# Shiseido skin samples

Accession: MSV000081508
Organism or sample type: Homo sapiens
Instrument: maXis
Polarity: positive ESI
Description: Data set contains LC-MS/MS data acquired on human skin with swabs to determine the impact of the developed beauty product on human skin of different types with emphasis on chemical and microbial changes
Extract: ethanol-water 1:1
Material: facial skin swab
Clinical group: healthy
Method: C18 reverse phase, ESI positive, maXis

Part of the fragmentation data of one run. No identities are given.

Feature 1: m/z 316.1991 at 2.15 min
> 20 %: m/z 102.0904,145.0069,149.0609,251.0950,261.1458,296.0811
5–20 %: m/z 123.1109,161.0921,185.0450,191.0588,258.1111,297.1770,298.2045
≤ 5 %: m/z 88.9962

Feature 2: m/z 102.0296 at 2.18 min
> 20 %: m/z 84.9568,88.0204,97.0278

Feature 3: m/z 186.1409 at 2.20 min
> 20 %: m/z 95.0847,123.0796,139.0366,153.0522,166.9457
5–20 %: m/z 83.0865,96.0839,98.9570,125.0579,140.9915,144.1875,144.9949,162.0089

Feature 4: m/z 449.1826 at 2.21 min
> 20 %: m/z 127.0348,181.0439,218.8824,245.8680,303.0187,336.8571,375.8879,379.1843,379.2085,395.0640,396.8935,412.8644,414.8769,428.9510

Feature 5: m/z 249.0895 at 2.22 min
> 20 %: m/z 119.0004,144.0442,145.0235,159.0514,163.0275,174.0486,189.0454,189.0597,211.0709,213.0468,214.0755,221.0776,222.0837,227.0859

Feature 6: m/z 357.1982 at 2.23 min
> 20 %: m/z 83.0470,89.0588,101.0641,107.0665,110.9741,148.0025,189.1068,207.1229,211.0961,237.9884,302.0745,339.2261,345.0805,354.2407

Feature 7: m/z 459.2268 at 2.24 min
> 20 %: m/z 153.0538,171.0629,185.0799,215.0907,259.1176,303.1462,427.2174
5–20 %: m/z 125.0584,195.1245,216.0936,229.1071,260.1183,273.1371,428.2204

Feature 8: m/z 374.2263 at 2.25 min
> 20 %: m/z 357.2122,358.2133
5–20 %: m/z 89.0581,133.0862,139.0455,151.0975,190.1151,195.1246,228.0885,233.1329,251.1554,294.0877,353.8814,359.2091

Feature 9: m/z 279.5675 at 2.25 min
> 20 %: m/z 97.0290,98.9880,134.9964,170.0562,185.0206,185.0782,203.0318,232.0590,255.0107,259.0685,260.0771,268.0770,268.2216,277.0750

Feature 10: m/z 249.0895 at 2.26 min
> 20 %: m/z 100.9918,163.0277,207.0513,227.0807,233.0851
5–20 %: m/z 104.0311,145.0151,147.0483,181.0468,189.0415,205.0412,205.0732,208.0518,223.0490

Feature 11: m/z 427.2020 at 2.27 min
> 20 %: m/z 141.0583,153.0521,195.1171,215.0948,216.0974,259.1189,303.1414
5–20 %: m/z 153.0977,171.0674,197.0764,229.1115,260.1142,285.0233,292.8960

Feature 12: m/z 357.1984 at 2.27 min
> 20 %: m/z 89.0571,107.0674,133.0844,167.1046,189.1120,212.1360,231.0155,239.1487,249.1018,295.1834,318.0644
5–20 %: m/z 225.0079,257.9870,325.1324

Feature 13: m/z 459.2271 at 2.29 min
> 20 %: m/z 153.0541,215.0901,259.1173,303.1432,427.2166
5–20 %: m/z 141.0536,171.0653,195.1226,197.0811,229.1070,241.1037,260.1198,304.1472,347.1673

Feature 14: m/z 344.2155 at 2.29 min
> 20 %: m/z 327.2024
5–20 %: m/z 89.0580,133.0857,177.1113,328.2038

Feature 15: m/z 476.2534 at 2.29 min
> 20 %: m/z 153.0553,171.0630,195.1228,215.0909,249.1004,259.1141,303.1426,304.1472,427.2180
5–20 %: m/z 185.0791,197.0767,209.0847,227.0921,260.1168

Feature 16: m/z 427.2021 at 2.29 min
> 20 %: m/z 125.0628,151.0992,153.0522,173.0776,195.1213,197.0804,215.0890,241.1053,249.0941,259.1154,260.1255,303.1517,321.1572,365.1783

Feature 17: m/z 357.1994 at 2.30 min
> 20 %: m/z 89.0584,120.0619,133.0871,177.1111,189.1222,207.1204,219.1141,225.1251,227.0670,249.1029,251.1541,291.0898,341.1801,353.1676

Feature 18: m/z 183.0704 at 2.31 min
> 20 %: m/z 139.0487,159.9709,161.0637
5–20 %: m/z 97.9674,101.0387,141.9646,143.9950,145.0108,148.9796,162.0120,163.0257,177.9800,179.9836

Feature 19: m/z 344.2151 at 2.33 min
> 20 %: m/z 327.2008
5–20 %: m/z 133.0848,177.1117,328.2054
≤ 5 %: m/z 89.0586

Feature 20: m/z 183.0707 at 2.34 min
> 20 %: m/z 113.9622,159.9675,161.0643
5–20 %: m/z 126.0479,139.0490,141.9502,146.9924,148.0625,160.9706,161.0882,163.0244,177.9797

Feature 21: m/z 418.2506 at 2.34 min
> 20 %: m/z 133.0848,401.2379,402.2457
5–20 %: m/z 101.0584,145.0899,171.1005,177.1215,189.1126,207.1188,239.1547,267.0497,328.9913,401.3066,416.6681

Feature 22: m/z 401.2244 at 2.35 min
> 20 %: m/z 133.0856,145.0868,151.0944,189.1092,190.1135,330.0410
5–20 %: m/z 107.0663,131.0729,133.0625,143.0756,249.0947,252.1528,313.1851,328.1135

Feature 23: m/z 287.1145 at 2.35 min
> 20 %: m/z 173.0587,212.0768,228.8515,229.2275,230.9294,251.2060,252.1464,263.0643,266.9263,267.2603,268.0851,276.0102
5–20 %: m/z 190.0659,268.9813

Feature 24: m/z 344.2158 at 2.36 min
> 20 %: m/z 327.2003
5–20 %: m/z 87.0415,89.0609,113.0909,239.1448,254.0506,264.1689,269.9118,277.0864,289.1443,298.0584,320.1250,327.3702,328.1750

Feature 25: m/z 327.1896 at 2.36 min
> 20 %: m/z 89.0616,117.0872,173.1523,177.1078,191.0209,195.0432,197.1302,222.0474,223.0735,249.0996,271.1130,282.0807,283.0406,325.1532

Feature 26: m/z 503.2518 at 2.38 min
> 20 %: m/z 153.0537,195.1221,215.0909,259.1165,303.1437,471.2440
5–20 %: m/z 133.0853,171.0632,185.0801,229.1065,239.1511,241.1041,273.1347,347.1693

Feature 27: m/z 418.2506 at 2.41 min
> 20 %: m/z 401.2385,402.2383
5–20 %: m/z 133.0885,145.0884,177.1096,195.1198,251.1385,271.1099,403.2462
≤ 5 %: m/z 89.0608,163.0921,269.1592,313.1804,334.8752

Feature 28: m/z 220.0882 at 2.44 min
> 20 %: m/z 100.1156,145.9502,149.8905,154.0531,176.0704,181.0416,184.9723,197.0359,198.0853,201.0344
5–20 %: m/z 196.0655

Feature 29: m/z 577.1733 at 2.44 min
> 20 %: m/z 541.2176
5–20 %: m/z 233.0725,238.0256,251.0837,272.1101,287.0450,287.0756,290.0834,391.1376,418.1432,429.9002,497.1863,513.1554,542.2303

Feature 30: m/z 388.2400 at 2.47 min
> 20 %: m/z 371.2271
5–20 %: m/z 89.0590,133.0851,177.1109,372.2301
≤ 5 %: m/z 221.1378

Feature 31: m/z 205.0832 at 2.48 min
> 20 %: m/z 139.0524,161.0640,183.0768,189.0408
5–20 %: m/z 126.0205,164.0348,168.9341,184.0783

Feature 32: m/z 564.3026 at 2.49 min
> 20 %: m/z 259.1158,303.1421,347.1676,515.2681,516.2709
5–20 %: m/z 133.0851,153.0567,171.0644,215.0891,239.1491,273.1309,293.1244,391.1962,547.2946

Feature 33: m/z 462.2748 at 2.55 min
> 20 %: m/z 445.2651,446.2728
5–20 %: m/z 133.0846,145.0874,149.0612,191.1054,203.0668,233.1155,245.1147
≤ 5 %: m/z 101.0639,242.0471,246.1230,251.1474,322.0984

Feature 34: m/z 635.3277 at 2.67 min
> 20 %: m/z 133.0841,153.0535,241.1074,259.1171,303.1440,337.1510,347.1697,391.1951,603.3257
5–20 %: m/z 197.0809,215.0925,239.1486,304.1452,337.6537

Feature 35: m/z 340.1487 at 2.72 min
> 20 %: m/z 320.0993,338.1549
5–20 %: m/z 163.0368,187.0726,193.0665,195.0602,219.0821,248.0916,249.1146,259.1150,263.1075,321.1013,322.1431,329.1040

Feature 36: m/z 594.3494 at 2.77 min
> 20 %: m/z 133.0841,577.3425,578.3476
5–20 %: m/z 89.0587,145.0880,177.1125,189.1104,359.1608,359.6638,579.3441
≤ 5 %: m/z 239.1489,241.1022,337.1516

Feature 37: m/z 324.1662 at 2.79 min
> 20 %: m/z 89.0607,109.0250,131.0702,133.1015,151.0937,153.0539,177.1103,195.1192,229.0659,239.1440,283.1712,317.1544,322.1454,322.1747

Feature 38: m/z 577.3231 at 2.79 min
> 20 %: m/z 131.0733,133.0863,153.0531,160.0569,177.1117,229.1068,233.1346,239.1510,266.1803,283.1781,327.2025,404.2311,486.8530,561.3200

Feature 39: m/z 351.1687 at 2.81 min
> 20 %: m/z 89.0578,109.0288,153.0547,173.0771,217.1020,218.1078,259.1179,261.1313,262.1339,305.1540,306.1605,349.1818
5–20 %: m/z 133.0855,239.1463

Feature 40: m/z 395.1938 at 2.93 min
> 20 %: m/z 133.0855,153.0532,173.0785,195.1230,217.1048,261.1304,285.1357,305.1558,347.1742,349.1819,391.1992
5–20 %: m/z 87.0420,89.0592,393.2066

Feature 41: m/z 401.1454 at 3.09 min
> 20 %: m/z 89.0588,133.0853,217.0852,315.0856,330.1083,371.1565,383.1476,384.1544
5–20 %: m/z 145.0858,177.1145,239.1512,265.0851,300.8621,316.0837

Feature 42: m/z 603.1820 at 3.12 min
> 20 %: m/z 275.1257,303.1379,317.1044,372.1552,411.8465,415.1704,416.1683,431.1459,454.8170,488.6983,510.2157,510.7589,528.1048,601.3159

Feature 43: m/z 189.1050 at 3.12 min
> 20 %: m/z 98.1055,125.0956,125.1251,171.0979,171.1249,172.1053
5–20 %: m/z 170.9611,172.1748

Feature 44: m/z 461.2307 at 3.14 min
> 20 %: m/z 109.0265,133.0872,151.0952,153.0627,173.0733,195.1198,217.1037,239.1498,261.1299,305.1555,306.1576,349.1814,393.2109,435.2195

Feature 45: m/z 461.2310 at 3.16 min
> 20 %: m/z 89.0579,133.0863,153.0547,177.1154,197.0793,217.1052,239.1514,241.1119,261.1296,283.1726,305.1577,349.1830,361.1801,435.2140

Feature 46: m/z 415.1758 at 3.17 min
> 20 %: m/z 133.0826,155.0704,207.0488,233.0735,251.0743,277.1003,326.1538,357.2517,381.1990,382.1931,384.2092,392.1829,392.6870,393.1961

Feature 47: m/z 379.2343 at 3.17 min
> 20 %: m/z 89.0578,133.0860,177.1105,233.0685,240.1126,251.0837,276.1563,277.0906,337.1667,359.1804,362.2207,371.2242,373.2173
5–20 %: m/z 271.1295

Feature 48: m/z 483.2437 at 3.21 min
> 20 %: m/z 133.0873,135.0468,139.0535,154.0628,195.1226,283.1794,285.1323,305.1508,329.1513,349.1800,393.2120,428.8538,475.9307,483.2500

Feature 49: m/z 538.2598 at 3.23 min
> 20 %: m/z 133.0834,217.0955,305.1547,321.0993,349.1855,369.0783,393.2049,435.2160,489.1363,501.2461,504.8858,535.2648,535.7717,536.2744

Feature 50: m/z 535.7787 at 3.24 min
> 20 %: m/z 133.0869,173.0733,195.0586,261.1500,305.1617,349.1810,371.3738,383.2103,384.6987,393.2145,409.8571,505.1622,511.2595,534.1429

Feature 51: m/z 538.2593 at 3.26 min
> 20 %: m/z 89.0606,140.0431,175.0795,228.0828,239.1480,261.1315,312.3318,349.1805,371.2242,393.2165,529.9238,535.2715,535.7653,536.2791

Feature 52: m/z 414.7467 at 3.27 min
> 20 %: m/z 89.0587,133.0855,177.1107,221.1399
5–20 %: m/z 166.0903,175.0944,188.1010,195.1210,210.1139,233.0749,283.1749,327.2003,406.2458,406.7488

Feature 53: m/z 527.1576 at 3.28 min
> 20 %: m/z 181.0485,185.0803
5–20 %: m/z 199.0584,325.0920,343.1025
≤ 5 %: m/z 182.0541,186.0813,344.1066

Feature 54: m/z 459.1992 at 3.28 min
> 20 %: m/z 436.2141,436.7147
5–20 %: m/z 133.0846,233.0730,251.0742,274.1599,321.1168,347.1421,414.2004,425.2229,425.7220,428.7354,437.7143,449.2380

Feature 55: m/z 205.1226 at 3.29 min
> 20 %: m/z 163.0293,178.1206,185.0829,186.9255,188.9736,188.9930,194.0337,196.1231,197.1180
5–20 %: m/z 78.9561

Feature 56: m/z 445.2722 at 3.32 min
> 20 %: m/z 89.0588,133.0845,177.1121,188.1006,428.2599,439.2497
5–20 %: m/z 144.0771,210.1187,221.1375,232.1262,277.0937,428.7665,436.7732,439.7558

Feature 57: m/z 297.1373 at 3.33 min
> 20 %: m/z 144.0447,151.0417,152.0397,173.0612,181.1181,195.0686,211.0727,213.0925,220.0860,237.0841,251.1118,277.1572,279.1411,286.0661

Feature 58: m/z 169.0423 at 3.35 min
> 20 %: m/z 151.0383
5–20 %: m/z 152.0410

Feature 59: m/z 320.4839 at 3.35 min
> 20 %: m/z 89.0575,161.0626,189.0424,196.0856,207.0531,218.0999,233.0698,234.0729,240.1084,249.1176,251.0804,262.1240,277.0970,284.1340

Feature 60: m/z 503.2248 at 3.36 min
> 20 %: m/z 233.0701,251.0819,469.2507,469.7484,480.2383,480.7418,481.2452
5–20 %: m/z 189.0411,207.0525,458.2293,458.7260,470.2488,471.2424,472.2578

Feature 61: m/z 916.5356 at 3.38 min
> 20 %: m/z 89.0991,133.0845,219.0662,382.0464,473.1155,491.7593,585.0913,677.9776,683.8362,694.2412,753.2811,793.0455,824.2272,900.5355

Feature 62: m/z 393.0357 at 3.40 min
> 20 %: m/z 115.1111,221.1329,243.0255,244.1149,261.0313,262.0321,346.2344,349.0558,367.0774,368.0748,373.0027,379.0709
5–20 %: m/z 129.1016,235.0423

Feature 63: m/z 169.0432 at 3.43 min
> 20 %: m/z 105.0313,124.1107,126.0750,141.0937,151.0419,152.0387

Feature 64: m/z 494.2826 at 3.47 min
> 20 %: m/z 89.0587,133.0838,177.1108
5–20 %: m/z 89.0812,124.0839,131.0670,175.0942,198.1349,221.1366,265.1711,266.1630,283.1770,353.2176,371.2267

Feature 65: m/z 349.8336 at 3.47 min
> 20 %: m/z 89.0604,133.0832,177.1100,283.1744
5–20 %: m/z 90.0604,124.0783,131.0686,136.1105,164.0980,166.0882,262.1376,264.1534,277.0905,313.2213

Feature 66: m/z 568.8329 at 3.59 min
> 20 %: m/z 87.0425,89.0588,133.0851,177.1096,232.1300,243.1216,408.8807,409.8755,414.2615,454.1098,461.4450,462.1463,494.2951,567.2245

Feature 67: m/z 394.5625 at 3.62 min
> 20 %: m/z 80.0533,87.0450,89.0575,90.0680,124.0741,133.0870,147.0823,161.1343,177.1146,211.1286,221.1322,223.1452,281.1587,353.1036

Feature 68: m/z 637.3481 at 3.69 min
> 20 %: m/z 89.0563,133.0859,134.0875,135.1013,177.1077,178.1164,195.9880,329.7034,392.7834,399.8195,439.2527,446.9863,525.2875,583.8356

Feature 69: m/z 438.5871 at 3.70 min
> 20 %: m/z 89.0583,133.0847,177.1115,221.1390
5–20 %: m/z 87.0392,146.0972,155.0977,166.0890,175.0972,239.1468,265.1632,283.1712,327.2042,393.2062

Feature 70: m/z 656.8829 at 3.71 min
> 20 %: m/z 89.0572,133.0837,134.0906,177.1103,221.1444,295.6917,310.1897,353.2303,371.2298,408.2345,484.5313,510.2863,582.4710,604.8593

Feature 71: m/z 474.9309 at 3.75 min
> 20 %: m/z 89.0587,133.0844,177.1125
5–20 %: m/z 102.0653,117.0874,124.0798,166.0875,175.0935,188.0989,221.1414,232.1284,239.1487,243.1503,283.1776

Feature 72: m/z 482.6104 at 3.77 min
> 20 %: m/z 89.0584,133.0844,177.1114
5–20 %: m/z 124.0807,134.0897,155.0975,188.1023,199.1224,221.1366,283.1783,327.1970,371.2259,428.8463,441.1549

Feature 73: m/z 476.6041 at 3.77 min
> 20 %: m/z 89.0594,133.0860,177.1115,221.1310,446.2180
5–20 %: m/z 89.0870,107.0755,168.1070,265.1610,327.1992,361.7970,417.8647,427.4211,474.7330

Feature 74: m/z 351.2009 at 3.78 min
> 20 %: m/z 76.0353,96.0847,111.0805,147.0687,209.0773,226.8830,248.1032,249.0556,251.1240,273.0754,273.9148,283.0821,340.3849,349.2031

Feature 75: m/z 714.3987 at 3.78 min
> 20 %: m/z 165.0114,177.1117,179.1132,183.0685,243.1464,301.8069,308.1758,401.1278,492.4451,517.5032,541.0495,665.2871,710.9752,714.3990

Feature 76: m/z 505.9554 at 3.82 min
> 20 %: m/z 89.0588,131.0710,133.0858,138.0364,164.1021,177.1123,221.1398,283.1737
5–20 %: m/z 237.1322,284.1874,309.1937,460.1529,464.8576,484.8138

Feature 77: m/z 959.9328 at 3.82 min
> 20 %: m/z 214.1213,228.1292,271.0711,281.0540,299.0400,307.1003,523.8058,525.1274,603.5682,682.2572,754.7020,862.2016,897.5445,939.6746

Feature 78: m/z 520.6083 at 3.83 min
> 20 %: m/z 89.0590,133.0854,177.1114
5–20 %: m/z 102.0689,124.0792,155.0967,178.1165,219.1218,221.1358,239.1474,265.1653,283.1780,309.1887,507.4859

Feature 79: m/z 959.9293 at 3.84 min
> 20 %: m/z 167.0671,374.1168,405.1322,422.1345,504.3118,516.3100,518.1615,644.0271,694.9227,757.3465,793.4536,828.1764,834.2297,958.0441

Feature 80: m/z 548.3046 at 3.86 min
> 20 %: m/z 89.0596,133.0854,177.1140,221.1328,265.1675,283.1766,309.1971,353.2214
5–20 %: m/z 89.0419,144.0772,155.1003,185.1569,243.1518,440.3619

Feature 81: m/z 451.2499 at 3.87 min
> 20 %: m/z 123.0466,233.0748,251.0792,262.1241,320.8235,402.1169,415.3598,433.2290,437.7385,437.9556,438.9793,439.2291,439.7351,449.2538

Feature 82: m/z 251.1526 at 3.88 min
> 20 %: m/z 110.9949,173.0418,175.0747,186.9174,198.9270,199.9356,206.9760,211.9297,216.9404,225.1643,226.1298,232.9297,232.9580,234.9527

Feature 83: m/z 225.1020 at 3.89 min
> 20 %: m/z 94.0704,105.0323,189.0056,193.9450,209.9460

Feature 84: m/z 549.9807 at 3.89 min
> 20 %: m/z 84.0414,89.0585,133.0836,146.0899,177.1100,279.1450,283.1740,327.1966,384.8171,387.3300,435.2340,436.2599,491.3680,549.9776

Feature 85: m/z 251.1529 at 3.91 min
> 20 %: m/z 133.9685,151.9746,174.9787,175.9842,216.9364,229.9940,231.9438,234.9509
5–20 %: m/z 162.9684,182.1608,198.9330,212.9356,245.9598,248.9342

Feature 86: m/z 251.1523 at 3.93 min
> 20 %: m/z 151.1124,192.1301,198.9266,198.9653,213.9234,216.9416,228.9650,232.0492,232.9580,234.9496
5–20 %: m/z 235.1652,245.1127,248.9355

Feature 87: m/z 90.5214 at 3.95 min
> 20 %: m/z 79.0152,88.0206,88.5241

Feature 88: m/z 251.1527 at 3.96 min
> 20 %: m/z 198.9297,205.9107,208.9171,216.9467,231.9247,232.9226,233.1490,234.9555,235.1513
5–20 %: m/z 209.9458

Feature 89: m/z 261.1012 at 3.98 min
> 20 %: m/z 164.9278,189.1654,194.9156,195.9139,199.0975,212.0847,229.0745,239.9329,251.9222
5–20 %: m/z 98.0405

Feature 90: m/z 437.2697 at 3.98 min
> 20 %: m/z 101.0605,115.0493,158.1187,187.0798,187.1551,191.1008,286.0990,303.8372,322.1205,325.1341,403.2130,419.2719,435.2330,435.2726

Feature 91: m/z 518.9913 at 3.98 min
> 20 %: m/z 182.0560,221.0767,222.0830,229.1530,247.9360,252.1405,316.0733,418.3125,486.2308,490.8028,498.6559,499.5205,505.0245,507.5002
